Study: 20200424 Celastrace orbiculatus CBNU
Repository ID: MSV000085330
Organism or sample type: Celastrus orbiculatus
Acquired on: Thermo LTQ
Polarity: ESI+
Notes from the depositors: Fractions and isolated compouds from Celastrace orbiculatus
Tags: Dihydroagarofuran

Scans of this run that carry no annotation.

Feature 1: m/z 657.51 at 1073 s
Peak;Mass;rel_int
1;639.57;10000
2;621.65;3625
3;449.26;1500
4;603.64;1345
5;497.51;1337
6;595.58;919
7;453.56;751
8;487.44;749
9;469.62;745
10;613.54;670
11;425.49;621
12;451.26;609
13;515.29;512
14;387.30;466
15;443.27;465
16;585.53;425
17;471.61;406

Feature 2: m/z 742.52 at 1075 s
Peak;Mass;rel_int
1;675.48;10000
2;657.51;9380
3;449.41;2109
4;639.60;1606
5;461.56;870

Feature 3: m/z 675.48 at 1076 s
Peak;Mass;rel_int
1;657.62;10000
2;639.52;2700
3;461.48;1130
4;449.41;1044
5;621.59;842
6;515.51;554
7;265.16;426

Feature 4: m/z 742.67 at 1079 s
Peak;Mass;rel_int
1;675.48;10000
2;657.57;9497
3;449.37;2266
4;639.58;1796
5;461.39;905

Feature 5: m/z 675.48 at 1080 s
Peak;Mass;rel_int
1;657.52;10000
2;639.52;1991
3;621.48;1271
4;449.43;1213
5;461.46;1154
6;265.17;638
7;515.55;627
8;447.35;538

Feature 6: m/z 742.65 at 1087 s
Peak;Mass;rel_int
1;657.59;10000
2;675.48;10000
3;449.40;2046
4;639.48;1692
5;461.40;999

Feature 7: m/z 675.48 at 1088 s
Peak;Mass;rel_int
1;657.56;10000
2;639.59;2072
3;461.46;1265
4;449.44;988
5;621.61;908
6;515.57;693

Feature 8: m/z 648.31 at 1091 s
Peak;Mass;rel_int
1;529.27;10000
2;571.18;9663
3;455.02;2142
4;449.14;1967
5;407.31;1774
6;337.21;1488
7;509.13;1478
8;231.14;1164
9;335.17;1075
10;413.24;776
11;309.15;763
12;389.26;757
13;291.18;753
14;395.16;688
15;469.23;668
16;213.09;657
17;273.16;520
18;333.27;411

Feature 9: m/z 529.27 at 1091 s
Peak;Mass;rel_int
1;407.29;10000
2;231.15;7686
3;291.17;6436
4;249.21;2686
5;309.22;1847
6;413.23;1227
7;295.16;757
8;213.09;685
9;365.14;602

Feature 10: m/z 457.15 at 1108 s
Peak;Mass;rel_int
1;215.17;10000
2;337.16;5928
3;397.23;5493
4;293.14;3518
5;295.20;1715
6;233.17;1478
7;257.13;1433
8;279.17;1394
9;197.15;1160
10;157.00;1154
11;173.06;643
12;189.18;607
13;217.04;604
14;355.20;583
15;175.11;573
16;335.26;501
17;187.08;470
18;275.13;458

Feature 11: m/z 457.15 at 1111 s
Peak;Mass;rel_int
1;215.08;10000
2;337.24;5566
3;397.12;5454
4;293.19;3123
5;295.24;1549
6;233.07;1545
7;156.98;1262
8;197.12;1196
9;279.22;1182
10;257.16;1159
11;175.00;711
12;173.00;533
13;355.20;529
14;275.23;519
15;217.04;496
16;189.17;450
17;335.10;419

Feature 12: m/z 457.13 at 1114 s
Peak;Mass;rel_int
1;215.10;10000
2;397.15;6729
3;337.17;6279
4;293.09;3679
5;295.18;1925
6;279.19;1603
7;197.06;1465
8;233.09;1403
9;157.07;1182
10;257.12;1127
11;175.08;663
12;189.12;552
13;173.09;493
14;335.14;488
15;355.21;429
16;217.03;417
17;275.22;403

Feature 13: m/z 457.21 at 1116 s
Peak;Mass;rel_int
1;215.11;10000
2;397.23;5811
3;337.24;5508
4;293.17;3071
5;233.13;1450
6;279.17;1367
7;295.17;1359
8;157.01;1230
9;257.19;1079
10;197.15;1076
11;174.96;803
12;173.09;775
13;189.16;602
14;355.20;493
15;275.20;417
16;187.17;401

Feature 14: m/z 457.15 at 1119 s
Peak;Mass;rel_int
1;215.15;10000
2;397.22;6104
3;337.23;5488
4;293.14;3291
5;295.21;1759
6;233.13;1616
7;197.13;1187
8;157.05;1175
9;279.18;1113
10;257.24;1108
11;175.06;735
12;217.08;547
13;173.00;509
14;189.15;423

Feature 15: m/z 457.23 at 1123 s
Peak;Mass;rel_int
1;215.17;10000
2;397.20;5991
3;337.16;5908
4;293.13;3062
5;295.18;1895
6;233.11;1488
7;279.14;1400
8;156.99;1246
9;257.21;1235
10;197.06;1209
11;175.12;688
12;355.25;638
13;217.11;632
14;173.08;616
15;335.13;548
16;275.19;497
17;189.16;426
18;319.30;402

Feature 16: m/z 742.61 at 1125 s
Peak;Mass;rel_int
1;675.47;10000
2;657.48;7373
3;449.33;1498
4;639.51;1149
5;461.43;545

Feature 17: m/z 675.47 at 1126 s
Peak;Mass;rel_int
1;657.55;10000
2;639.65;2678
3;621.54;1133
4;449.34;881
5;461.47;739
6;515.50;734
7;265.24;471
8;405.38;434

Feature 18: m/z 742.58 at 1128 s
Peak;Mass;rel_int
1;675.49;10000
2;657.55;7178
3;449.30;1254
4;639.59;1160

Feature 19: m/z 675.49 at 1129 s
Peak;Mass;rel_int
1;657.50;10000
2;639.52;3098
3;449.40;1260
4;621.59;1250
5;515.36;724
6;405.41;631
7;461.53;583
8;603.61;515
9;265.23;407

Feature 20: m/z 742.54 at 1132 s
Peak;Mass;rel_int
1;675.47;10000
2;657.50;6499
3;449.32;1111
4;639.51;1055

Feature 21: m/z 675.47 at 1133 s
Peak;Mass;rel_int
1;657.52;10000
2;639.50;3840
3;621.62;1271
4;449.43;1060
5;515.41;740
6;461.47;699
7;265.23;548
8;405.30;530

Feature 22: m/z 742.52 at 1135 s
Peak;Mass;rel_int
1;675.48;10000
2;657.52;6113
3;449.32;1063
4;639.52;900

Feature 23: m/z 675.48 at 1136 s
Peak;Mass;rel_int
1;657.59;10000
2;639.52;3389
3;621.57;1388
4;449.36;1354
5;515.46;883
6;461.46;749
7;265.23;627
8;405.29;624

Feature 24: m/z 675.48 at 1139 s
Peak;Mass;rel_int
1;657.53;10000
2;639.59;2812
3;449.44;1182
4;621.52;962
5;265.22;734
6;461.47;684
7;515.59;645
8;405.41;593
9;603.50;504

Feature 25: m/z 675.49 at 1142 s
Peak;Mass;rel_int
1;657.59;10000
2;639.61;3484
3;621.60;1321
4;449.42;991
5;515.45;832
6;265.20;610
7;461.33;569
8;405.36;409

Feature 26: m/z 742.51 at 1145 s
Peak;Mass;rel_int
1;675.51;10000
2;657.56;7026
3;449.42;1300
4;639.58;1097

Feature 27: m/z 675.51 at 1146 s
Peak;Mass;rel_int
1;657.54;10000
2;639.49;2756
3;621.61;1156
4;449.35;950
5;461.55;801
6;515.51;646
7;265.06;520
8;405.24;443

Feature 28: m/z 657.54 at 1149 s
Peak;Mass;rel_int
1;639.50;10000
2;621.64;1705
3;449.28;1227
4;443.37;1043
5;425.36;851
6;429.41;737
7;613.58;553
8;513.43;522
9;389.39;456
10;515.51;434
11;603.70;417

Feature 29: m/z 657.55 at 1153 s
Peak;Mass;rel_int
1;639.65;10000
2;621.56;2169
3;425.51;1124
4;603.69;1031
5;613.59;1030
6;429.44;641
7;595.82;604
8;329.21;561
9;531.46;558
10;469.46;536
11;487.53;521
12;513.48;520
13;449.39;497
14;333.29;484
15;445.51;413

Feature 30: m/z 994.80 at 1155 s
Peak;Mass;rel_int
1;657.55;10000
2;927.79;9536
3;639.49;7681
4;909.70;7236
5;713.59;4668
6;621.59;4578
7;449.35;4548
8;945.82;1027
9;431.46;851
10;515.41;777
11;531.48;606
12;513.40;582
13;443.46;576
14;429.47;573
15;413.31;527
16;425.44;435
17;671.65;410
18;601.57;409

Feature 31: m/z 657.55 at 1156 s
Peak;Mass;rel_int
1;639.55;10000
2;621.53;3835
3;443.40;1111
4;613.43;999
5;449.39;851
6;425.46;720
7;429.44;678
8;577.48;674
9;319.40;594
10;595.52;538
11;513.44;518
12;603.65;490
13;487.31;471
14;411.47;438

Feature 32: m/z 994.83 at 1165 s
Peak;Mass;rel_int
1;657.55;10000
2;927.75;8901
3;639.53;8457
4;909.72;6733
5;449.32;5161
6;713.57;4702
7;621.58;4053
8;945.80;975
9;515.42;794
10;443.43;739
11;429.42;645
12;671.59;627
13;603.51;609
14;431.42;555
15;331.26;514
16;497.39;495
17;595.53;483
18;531.47;421
19;577.58;402
20;425.45;400

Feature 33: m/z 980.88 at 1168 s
Peak;Mass;rel_int
1;657.55;10000
2;913.68;9219
3;639.51;7598
4;895.73;6123
5;449.30;4792
6;699.66;4424
7;621.60;3823
8;931.68;954
9;515.46;823
10;429.43;688
11;431.35;637
12;443.46;620
13;531.36;588
14;425.52;565
15;595.55;563
16;877.74;478
17;603.63;472
18;389.39;459
19;587.40;450

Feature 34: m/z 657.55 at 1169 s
Peak;Mass;rel_int
1;639.64;10000
2;429.40;1694
3;443.58;1086
4;595.45;915
5;425.50;891
6;487.55;768
7;451.51;625
8;515.49;574
9;449.39;521
10;355.23;504
11;621.66;480
12;389.55;461
13;577.42;439

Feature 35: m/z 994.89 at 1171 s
Peak;Mass;rel_int
1;657.54;10000
2;927.73;8594
3;639.54;7749
4;909.69;6963
5;449.32;4827
6;713.63;4817
7;621.54;3496
8;945.60;1005
9;515.48;925
10;603.60;734
11;431.39;692
12;595.63;470
13;443.36;459
14;331.23;448
15;429.49;441
16;413.39;421
17;425.38;409
18;497.43;404
19;671.66;404

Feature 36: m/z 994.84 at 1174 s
Peak;Mass;rel_int
1;657.55;10000
2;927.69;8223
3;639.58;8198
4;909.78;6489
5;713.70;4651
6;449.35;4177
7;621.63;3738
8;945.68;1088
9;431.36;807
10;515.49;762
11;531.50;716
12;443.50;699
13;603.62;603
14;331.26;545
15;429.44;537
16;671.62;536
17;909.14;451
18;425.39;446
19;595.58;407

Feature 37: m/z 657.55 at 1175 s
Peak;Mass;rel_int
1;639.51;10000
2;621.70;1735
3;613.60;1035
4;443.44;1025
5;449.38;917
6;429.38;853
7;425.42;813
8;451.50;694
9;547.51;642
10;513.24;611
11;469.42;506
12;531.50;489
13;225.08;404

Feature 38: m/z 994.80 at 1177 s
Peak;Mass;rel_int
1;657.62;10000
2;639.51;8486
3;927.69;8379
4;909.80;6011
5;713.57;4773
6;449.31;4766
7;621.50;3740
8;945.84;878
9;515.45;778
10;443.46;745
11;531.48;617
12;603.51;614
13;431.48;571
14;429.45;551
15;891.71;541
16;595.53;539
17;671.60;513
18;497.35;467
19;331.38;442
20;425.52;420
21;389.24;406

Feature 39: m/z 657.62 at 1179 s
Peak;Mass;rel_int
1;639.60;10000
2;621.60;1661
3;443.51;1403
4;449.44;1030
5;429.44;1011
6;425.38;685
7;595.65;679
8;613.66;614

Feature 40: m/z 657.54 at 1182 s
Peak;Mass;rel_int
1;639.59;10000
2;621.64;1163
3;429.39;1151
4;603.56;801
5;613.63;693
6;443.55;592
7;451.43;580
8;449.22;572
9;469.46;526
10;391.38;450

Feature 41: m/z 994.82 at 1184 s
Peak;Mass;rel_int
1;657.54;10000
2;927.66;9360
3;639.58;8066
4;909.67;6772
5;713.68;4590
6;449.38;4453
7;621.53;4355
8;945.71;970
9;515.46;811
10;429.48;684
11;443.47;677
12;603.63;570
13;425.38;557
14;671.50;554
15;531.52;550
16;431.39;507
17;731.69;485
18;497.44;472
19;413.40;407

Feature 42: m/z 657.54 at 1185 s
Peak;Mass;rel_int
1;639.61;10000
2;621.49;2460
3;449.38;2407
4;443.47;1962
5;487.51;838
6;513.44;643
7;565.74;592
8;583.70;523
9;265.24;518
10;433.45;484
11;603.76;452
12;595.71;448
13;613.47;437
14;533.56;431
15;531.74;418

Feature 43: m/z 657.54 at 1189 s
Peak;Mass;rel_int
1;639.57;10000
2;621.51;1508
3;411.51;1396
4;443.52;1019
5;513.54;988
6;429.43;923
7;613.58;804
8;449.33;797
9;425.58;658
10;331.32;591
11;595.69;533
12;469.29;512
13;265.01;425
14;603.47;425
15;567.63;420

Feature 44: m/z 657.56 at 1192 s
Peak;Mass;rel_int
1;639.67;10000
2;621.67;2996
3;443.33;1882
4;449.44;1794
5;513.42;1221
6;595.56;1035
7;369.56;995
8;417.26;739
9;429.53;728
10;425.46;720
11;301.37;714
12;213.30;629
13;371.51;626
14;389.19;603
15;297.24;517
16;445.52;506
17;387.55;492
18;583.47;479
19;577.26;460
20;497.68;415
21;201.07;415
22;329.33;411
23;331.33;410

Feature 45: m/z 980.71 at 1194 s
Peak;Mass;rel_int
1;657.61;10000
2;913.68;9414
3;639.62;7964
4;895.74;6455
5;449.39;5234
6;699.63;4612
7;621.53;3425
8;931.74;921
9;603.61;708
10;431.45;651
11;425.51;647
12;515.49;620
13;429.47;599
14;531.36;584
15;443.42;552
16;513.39;540

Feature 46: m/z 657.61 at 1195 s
Peak;Mass;rel_int
1;639.57;10000
2;621.62;2406
3;449.41;1639
4;595.68;806
5;469.40;693
6;425.45;631
7;613.55;595
8;401.37;564
9;407.44;528
10;443.37;472
11;531.67;465
12;293.31;413

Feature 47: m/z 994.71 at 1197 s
Peak;Mass;rel_int
1;657.52;10000
2;927.66;8799
3;639.51;7769
4;909.81;6401
5;449.31;5132
6;713.66;5098
7;621.55;4192
8;515.49;1038
9;945.73;887
10;531.29;689
11;429.38;682
12;431.39;646
13;497.42;630
14;443.39;573
15;513.43;479
16;425.36;460
17;595.59;457
18;601.43;434
19;331.27;414
20;671.52;404

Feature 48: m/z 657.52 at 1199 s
Peak;Mass;rel_int
1;639.64;10000
2;621.63;2045
3;425.51;1646
4;429.55;1484
5;469.42;1177
6;449.23;1042
7;603.58;1006
8;371.42;952
9;389.46;858
10;443.47;750
11;313.38;684
12;417.54;668
13;299.31;606
14;565.34;566
15;595.47;493
16;331.40;466
17;455.44;438
18;515.48;418
19;451.56;401

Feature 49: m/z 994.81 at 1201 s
Peak;Mass;rel_int
1;657.53;10000
2;927.80;8589
3;639.59;8027
4;909.84;6074
5;449.32;4915
6;713.68;4866
7;621.53;4148
8;945.72;1096
9;443.45;970
10;927.14;754
11;595.67;718
12;431.44;681
13;909.22;678
14;531.43;624
15;515.33;609
16;671.54;581
17;603.58;574
18;429.33;530
19;577.64;502
20;425.42;483
21;497.50;464
22;331.22;442
23;731.77;403

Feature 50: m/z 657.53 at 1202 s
Peak;Mass;rel_int
1;639.65;10000
2;621.49;1615
3;443.61;1262
4;429.42;975
5;585.57;779
6;533.51;707
7;449.49;514
8;425.55;512
9;489.65;467
10;395.31;438
11;613.54;418
12;229.19;408
13;493.53;404

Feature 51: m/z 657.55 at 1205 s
Peak;Mass;rel_int
1;639.62;10000
2;621.62;1473
3;595.74;1145
4;443.36;916
5;469.50;849
6;613.60;735
7;531.34;600
8;577.54;543
9;389.27;460
10;407.36;454
11;559.45;432
12;429.53;406
